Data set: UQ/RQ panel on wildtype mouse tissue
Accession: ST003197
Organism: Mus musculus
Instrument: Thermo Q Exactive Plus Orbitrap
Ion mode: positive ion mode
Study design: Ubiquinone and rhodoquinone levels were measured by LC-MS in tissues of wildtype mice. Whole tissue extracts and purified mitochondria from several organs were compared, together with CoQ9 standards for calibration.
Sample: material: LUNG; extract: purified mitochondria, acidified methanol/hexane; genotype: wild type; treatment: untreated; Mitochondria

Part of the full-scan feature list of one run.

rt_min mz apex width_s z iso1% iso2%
8.40 861.602 1.3e4 4 - - -
8.40 734.562 1.3e4 6 - - -
8.40 753.512 2.2e4 25 - - -
8.40 622.438 1.3e4 4 - - -
8.40 772.626 1.3e4 1 - - -
8.40 702.535 2.4e4 13 1 47 -
8.40 880.629 1.7e4 2 - - -
8.40 639.616 1.6e4 6 - - -
8.40 761.581 1.3e4 7 - - -
8.41 690.525 1.8e4 8 - - -
8.41 629.502 1.6e4 4 - - -
8.41 776.578 1.5e4 4 - - -
8.41 837.588 1.3e4 9 - - -
8.41 674.506 1.2e4 5 - - -
8.41 727.462 2.0e4 9 - - -
8.41 902.686 1.3e4 3 - - -
8.41 679.483 3.8e4 278 - - -
8.41 832.631 1.4e4 26 - - -
8.41 879.832 2.6e4 5 - - -
8.42 901.747 1.6e4 2 - - -
8.42 924.750 1.3e4 2 - - -
8.42 727.458 1.5e4 2 - - -
8.42 673.540 1.4e4 2 - - -
8.43 686.544 2.5e4 4 - - -
8.43 735.538 1.4e4 3 - - -
8.43 682.483 2.3e4 15 - - -
8.43 788.610 2.0e4 8 - - -
8.43 701.402 2.4e4 1 - - -
8.43 748.550 2.0e4 4 - - -
8.43 792.587 1.9e4 2 - - -
8.43 674.515 1.3e4 1 - - -
8.43 872.729 1.2e4 2 - - -
8.44 884.795 3.0e4 3 - - -
8.44 870.714 2.2e4 15 - - -
8.44 907.868 2.1e4 15 - - -
8.44 913.708 1.8e4 1 - - -
8.44 942.730 1.6e4 8 - - -
8.44 762.565 1.5e4 2 - - -
8.44 843.681 1.3e4 4 - - -
8.44 721.491 1.3e4 2 - - -
8.44 891.688 1.8e4 3 - - -
8.44 912.715 1.8e4 15 - - -
8.44 775.582 1.6e4 5 - - -
8.44 790.587 1.4e4 14 - - -
8.44 789.605 1.3e4 9 - - -
8.44 673.526 1.2e4 2 - - -
8.44 910.814 2.7e4 2 - - -
8.44 943.722 2.0e4 4 - - -
8.45 941.727 2.3e4 7 - - -
8.45 706.510 1.3e4 4 - - -
8.45 858.667 1.7e4 7 - - -
8.45 733.557 1.6e4 1 - - -
8.45 656.525 1.5e4 22 - - -
8.45 738.538 1.4e4 12 - - -
8.45 767.517 1.4e4 2 - - -
8.45 819.588 1.3e4 2 - - -
8.45 682.478 1.7e4 1 - - -
8.46 905.852 2.1e4 3 - - -
8.46 677.485 1.3e4 2 - - -
8.46 639.605 1.8e4 2 - - -
8.46 689.526 1.7e4 4 - - -
8.46 733.547 1.4e4 6 - - -
8.46 749.540 1.2e4 6 - - -
8.46 686.423 3.6e4 9 - - -
8.46 605.533 2.7e4 6 - - -
8.46 817.449 2.7e4 14 - - -
8.46 907.686 2.1e4 1 - - -
8.46 913.722 2.0e4 8 - - -
8.46 880.616 1.9e4 5 1 46 -
8.46 836.581 1.8e4 6 - - -
8.46 629.506 1.7e4 5 - - -
8.46 892.685 1.5e4 19 - - -
8.46 633.638 1.5e4 27 - - -
8.46 659.516 1.4e4 3 - - -
8.46 774.443 1.4e4 2 - - -
8.46 790.596 1.4e4 1 - - -
8.46 674.506 1.4e4 12 - - -
8.46 946.722 1.3e4 5 - - -
8.46 858.674 1.3e4 1 - - -
8.46 902.697 1.2e4 2 - - -
8.46 945.726 1.2e4 14 - - -
8.46 690.526 1.5e4 1 - - -
8.46 832.640 1.3e4 1 - - -
8.47 869.706 3.3e4 6 - - -
8.47 918.705 1.6e4 2 - - -
8.47 819.597 1.4e4 2 - - -
8.47 689.534 1.7e4 1 - - -
8.47 820.607 1.3e4 4 - - -
8.47 910.792 1.6e4 2 - - -
8.47 935.900 1.5e4 5 - - -
8.47 639.617 1.5e4 4 - - -
8.48 661.503 2.1e4 10 - - -
8.48 710.503 1.8e4 2 - - -
8.48 969.738 1.3e4 2 - - -
8.48 693.470 1.3e4 2 - - -
8.48 682.484 2.0e4 3 - - -
8.48 721.496 1.3e4 2 - - -
8.48 934.883 2.6e4 49 - - -
8.48 879.609 2.3e4 2 - - -
8.48 901.755 2.2e4 3 - - -
8.48 935.704 1.8e4 4 - - -
8.48 907.672 1.6e4 1 - - -
8.48 611.355 1.5e4 22 1 30 -
8.48 687.548 1.4e4 6 - - -
8.48 858.672 1.3e4 3 - - -
8.49 793.591 1.8e4 3 - - -
8.49 730.562 2.0e4 5 - - -
8.49 717.557 1.4e4 9 - - -
8.49 927.754 1.4e4 2 - - -
8.49 968.738 1.2e4 2 - - -
8.49 649.452 1.5e4 1 - - -
8.50 614.487 2.9e4 29 - - -
8.50 702.535 2.2e4 57 - - -
8.50 705.514 1.5e4 7 - - -
8.50 969.725 1.3e4 2 - - -
8.50 619.432 1.3e4 1 - - -
8.50 792.590 2.2e4 5 - - -
8.50 677.490 1.8e4 2 - - -
8.50 774.450 1.7e4 7 - - -
8.50 777.577 1.5e4 7 - - -
8.50 690.522 1.4e4 3 - - -
8.50 797.528 1.3e4 3 - - -
8.50 804.604 1.2e4 5 - - -
8.51 879.620 2.2e4 2 - - -
8.51 909.804 1.5e4 2 - - -
8.52 682.486 2.0e4 3 - - -
8.52 601.462 1.7e4 2 - - -
8.52 909.652 1.6e4 1 - - -
8.52 643.520 1.5e4 12 - - -
8.52 868.697 1.5e4 8 - - -
8.52 869.705 4.1e4 8 1 55 -
8.52 922.734 3.5e4 9 - - -
8.52 686.420 3.5e4 2 - - -
8.52 894.706 3.3e4 22 - - -
8.52 898.748 2.6e4 12 - - -
8.52 920.710 2.6e4 25 - - -
8.52 924.764 2.1e4 13 - - -
8.52 891.683 1.8e4 9 - - -
8.52 901.753 1.8e4 3 - - -
8.52 943.718 1.7e4 8 - - -
8.52 918.699 1.6e4 8 - - -
8.52 776.578 1.6e4 9 - - -
8.52 872.730 1.5e4 3 - - -
8.52 886.703 1.5e4 2 - - -
8.52 815.651 1.3e4 4 1 64 -
8.52 946.718 1.3e4 5 - - -
8.52 927.766 1.4e4 1 - - -
8.53 909.667 2.0e4 1 - - -
8.53 649.440 1.8e4 4 - - -
8.53 885.683 1.7e4 1 - - -
8.53 935.891 1.6e4 3 - - -
8.53 629.502 1.7e4 22 - - -
8.53 673.538 1.6e4 1 - - -
8.53 700.561 1.6e4 9 - - -
8.53 690.525 1.7e4 8 - - -
8.53 749.547 1.3e4 5 - - -
8.53 687.554 1.3e4 2 - - -
8.53 913.716 1.9e4 1 - - -
8.53 792.579 1.7e4 2 - - -
8.53 775.574 1.6e4 7 - - -
8.54 710.502 1.9e4 6 - - -
8.54 686.544 2.1e4 5 - - -
8.54 788.610 1.8e4 1 1 61 -
8.54 880.615 1.8e4 2 - - -
8.54 909.661 1.6e4 1 - - -
8.55 719.551 1.5e4 1 - - -
8.55 731.490 2.0e4 10 - - -
8.55 601.468 1.9e4 1 - - -
8.56 870.705 1.6e4 2 - - -
8.56 643.515 1.6e4 2 - - -
8.56 900.764 2.1e4 4 - - -
8.56 748.545 1.8e4 1 - - -
8.56 792.586 1.7e4 2 - - -
8.57 686.422 2.9e4 3 - - -
8.57 673.530 1.6e4 3 - - -
8.57 871.733 1.6e4 2 1 57 -
8.57 933.690 1.5e4 11 - - -
8.57 879.615 2.6e4 6 - - -
8.57 792.576 1.6e4 2 - - -
8.58 885.677 1.5e4 2 - - -
8.58 647.462 1.3e4 12 - - -
8.58 638.608 2.6e4 2 - - -
8.58 767.529 1.7e4 12 - - -
8.58 935.711 1.6e4 4 - - -
8.58 659.517 1.4e4 4 - - -
8.58 883.770 1.9e4 2 1 56 -
8.58 922.741 1.9e4 2 - - -
8.58 649.447 1.5e4 2 - - -
8.58 776.583 1.5e4 1 - - -
8.58 624.610 1.3e4 2 - - -
8.59 762.561 1.7e4 25 - - -
8.59 935.878 1.3e4 2 - - -
8.59 792.590 2.1e4 2 - - -
8.59 677.490 1.5e4 2 - - -
8.59 788.609 2.3e4 12 - - -
8.59 871.720 1.9e4 6 - - -
8.59 659.507 1.4e4 1 - - -
8.59 776.575 1.4e4 1 - - -
8.59 633.455 1.3e4 5 - - -
8.60 732.557 2.7e4 115 - - -
8.60 641.593 1.8e4 62 - - -
8.60 686.439 2.8e4 1 - - -
8.60 686.531 2.0e4 1 - - -
8.61 601.465 2.0e4 4 - - -
8.61 649.439 1.9e4 3 - - -
8.61 705.513 1.3e4 2 - - -
8.62 900.756 1.6e4 3 1 65 -
8.62 880.618 1.5e4 2 - - -
8.62 935.892 1.3e4 3 - - -
8.62 693.481 1.3e4 2 - - -
8.62 796.532 2.1e4 2 - - -
8.62 935.700 1.9e4 2 - - -
8.62 677.481 1.7e4 11 - - -
8.62 868.694 1.4e4 1 - - -
8.62 757.452 1.3e4 1 - - -
8.62 836.581 1.5e4 8 - - -
8.62 886.706 1.3e4 2 1 79 -
8.62 601.475 2.0e4 1 - - -
8.62 811.554 1.6e4 3 - - -
8.62 643.519 1.6e4 5 - - -
8.62 910.689 1.6e4 1 - - -
8.62 843.690 1.4e4 1 - - -
8.62 749.538 1.3e4 2 - - -
8.62 846.628 1.3e4 2 - - -
8.62 670.422 1.2e4 8 - - -
8.63 733.559 1.4e4 2 - - -
8.63 687.544 1.2e4 12 - - -
8.63 639.617 1.7e4 7 - - -
8.63 793.606 1.6e4 2 - - -
8.63 648.467 1.2e4 3 - - -
8.63 638.604 3.2e4 2 - - -
8.63 941.723 1.4e4 7 - - -
8.63 883.769 1.4e4 1 - - -
8.63 775.576 1.3e4 3 - - -
8.64 912.716 1.9e4 6 - - -
8.64 689.527 1.8e4 17 - - -
8.64 943.722 1.3e4 2 - - -
8.64 731.489 2.2e4 7 - - -
8.65 792.580 1.8e4 1 - - -
8.65 891.678 1.5e4 1 - - -
8.66 706.511 1.3e4 8 - - -
8.67 911.707 3.3e4 37 - - -
8.67 660.493 2.5e4 71 - - -
8.67 682.487 2.0e4 8 - - -
8.67 880.622 1.6e4 2 - - -
8.67 811.563 1.4e4 10 - - -
8.67 747.537 1.3e4 8 - - -
8.67 761.579 1.2e4 12 - - -
8.67 886.710 1.3e4 2 - - -
8.67 913.723 1.9e4 3 - - -
8.67 883.658 1.8e4 2 - - -
8.67 690.526 1.8e4 22 - - -
8.67 639.619 1.5e4 2 - - -
8.67 909.686 2.7e4 4 1 59 -
8.67 669.426 2.6e4 30 - - -
8.67 885.695 2.3e4 2 - - -
8.67 661.504 2.2e4 16 - - -
8.67 792.577 1.9e4 1 - - -
8.67 649.437 1.8e4 1 - - -
8.67 791.550 1.8e4 6 - - -
8.67 643.370 1.8e4 4 - - -
8.67 775.574 1.5e4 2 - - -
8.67 619.438 1.5e4 12 - - -
8.67 699.406 1.4e4 4 1 38 -
8.67 721.498 1.4e4 8 - - -
8.67 687.409 1.3e4 4 - - -
8.67 854.579 1.3e4 1 - - -
8.68 750.524 3.1e4 95 - - -
8.68 730.423 2.3e4 6 - - -
8.68 879.608 2.3e4 3 1 79 58
8.68 899.753 2.2e4 6 - - -
8.68 792.592 2.1e4 3 - - -
8.68 883.667 2.1e4 2 - - -
8.68 891.679 2.0e4 7 - - -
8.68 730.564 2.0e4 4 - - -
8.68 726.455 2.0e4 31 - - -
8.68 836.577 1.7e4 2 - - -
8.68 861.597 1.6e4 1 - - -
8.68 819.595 1.5e4 5 - - -
8.68 905.620 1.4e4 2 - - -
8.68 933.684 1.2e4 2 - - -
8.68 717.555 1.5e4 14 - - -
8.68 746.563 1.5e4 12 - - -
8.68 870.714 2.1e4 9 - - -
8.68 878.816 1.5e4 5 - - -
8.68 724.515 1.3e4 7 1 40 -
8.68 967.665 1.2e4 2 - - -
8.69 832.640 1.5e4 2 - - -
8.69 943.724 1.5e4 4 - - -
8.69 789.612 1.4e4 1 - - -
8.69 774.573 1.4e4 2 - - -
8.69 886.691 1.3e4 1 - - -
8.69 686.544 2.1e4 10 - - -
8.69 666.474 1.7e4 1 - - -
8.69 700.558 1.6e4 10 - - -
8.69 649.449 1.4e4 1 - - -
8.69 748.552 2.2e4 16 - - -
8.70 645.505 1.9e4 12 - - -
8.71 883.680 1.7e4 1 - - -
8.71 915.689 1.4e4 1 - - -
8.71 666.463 1.4e4 1 - - -
8.71 639.616 1.4e4 1 - - -
8.71 879.616 2.6e4 2 - - -
8.71 854.585 1.5e4 12 - - -
8.71 700.552 1.3e4 1 - - -
8.71 936.714 1.3e4 7 - - -
8.71 643.516 1.3e4 3 - - -
8.72 669.425 2.4e4 5 - - -
8.72 706.513 1.6e4 4 - - -
8.72 933.700 1.4e4 1 - - -
8.72 905.612 1.4e4 3 - - -
8.72 760.863 1.2e4 45 - - -
8.72 879.603 2.6e4 2 - - -
8.72 907.663 2.4e4 2 - - -
8.72 793.590 2.1e4 3 1 44 -
8.72 925.760 1.9e4 4 1 62 -
8.72 619.431 1.4e4 3 - - -
8.72 941.716 1.3e4 2 - - -
8.72 967.667 1.3e4 3 - - -
8.72 776.584 1.6e4 1 - - -
8.72 735.541 1.2e4 2 - - -
8.72 917.703 2.9e4 7 - - -
8.72 835.567 2.0e4 2 - - -
8.72 648.474 1.6e4 7 - - -
8.72 872.727 1.6e4 3 - - -
8.72 843.680 1.6e4 2 - - -
8.72 939.743 1.5e4 2 - - -
8.72 915.700 1.3e4 2 1 61 -
8.72 944.714 1.2e4 1 - - -
8.73 751.527 2.1e4 17 - - -
8.73 832.636 1.4e4 5 - - -
8.73 816.635 1.3e4 1 - - -
8.73 601.469 2.0e4 20 - - -
8.73 677.478 1.3e4 1 - - -
8.73 935.705 1.8e4 2 - - -
8.74 924.758 1.6e4 4 - - -
8.74 886.704 1.5e4 4 - - -
8.74 639.617 1.3e4 2 - - -
8.74 792.582 2.1e4 5 - - -
8.74 731.493 1.6e4 1 - - -
8.74 659.514 1.6e4 11 - - -
8.75 791.550 1.6e4 6 - - -
8.75 642.513 2.9e4 40 - - -
8.75 751.522 1.8e4 1 - - -
8.76 619.442 1.2e4 1 - - -
8.76 790.583 1.5e4 6 - - -
8.76 751.534 1.8e4 1 - - -
8.77 774.585 1.6e4 23 - - -
8.77 639.603 1.6e4 1 - - -
8.77 899.744 1.3e4 3 - - -
8.77 699.401 1.3e4 5 - - -
8.77 879.616 2.0e4 2 1 81 -
8.77 744.582 1.9e4 10 - - -
8.77 673.539 1.8e4 5 - - -
8.77 643.521 1.4e4 4 - - -
8.77 757.464 1.2e4 9 - - -
8.78 751.526 2.1e4 4 - - -
8.78 730.561 2.1e4 6 - - -
8.78 677.485 1.8e4 5 - - -
8.78 793.595 1.8e4 10 - - -
8.78 863.616 1.7e4 11 - - -
8.78 689.534 1.6e4 1 - - -
8.78 710.509 1.8e4 19 - - -
8.78 624.603 1.4e4 20 - - -
8.78 738.536 1.3e4 10 - - -
8.78 788.605 2.0e4 1 1 62 -
8.78 884.684 1.9e4 3 - - -
8.78 700.555 1.8e4 3 - - -
8.78 907.687 1.8e4 2 - - -
8.78 943.713 1.7e4 8 - - -
8.79 886.698 1.4e4 12 - - -
8.79 880.613 1.4e4 1 - - -
8.79 907.855 1.9e4 5 - - -
8.79 689.527 1.6e4 6 - - -
8.79 705.511 1.4e4 10 - - -
8.79 735.541 1.3e4 5 - - -
8.79 730.551 2.2e4 1 - - -
8.79 673.528 1.5e4 2 - - -
8.80 913.721 1.9e4 4 - - -
8.80 707.487 1.3e4 11 - - -
8.80 730.424 2.3e4 1 - - -
8.80 730.566 1.7e4 1 - - -
8.80 655.382 1.5e4 3 - - -
8.80 902.544 1.4e4 11 - - -
8.80 915.692 1.2e4 2 - - -
8.80 891.687 2.5e4 4 - - -
8.80 924.765 2.5e4 1 1 82 -
8.80 870.714 2.4e4 3 - - -
8.80 835.572 2.4e4 8 - - -
8.80 899.755 2.1e4 1 - - -
8.80 918.697 2.1e4 3 - - -
8.80 937.721 2.1e4 8 - - -
8.80 907.668 2.0e4 1 - - -
8.80 910.699 1.9e4 6 - - -
8.80 868.694 1.9e4 3 - - -
8.80 939.741 1.8e4 10 - - -
8.80 858.663 1.6e4 10 - - -
8.80 933.689 1.6e4 5 - - -
8.80 907.871 1.6e4 1 - - -
8.80 841.676 1.6e4 1 1 68 87
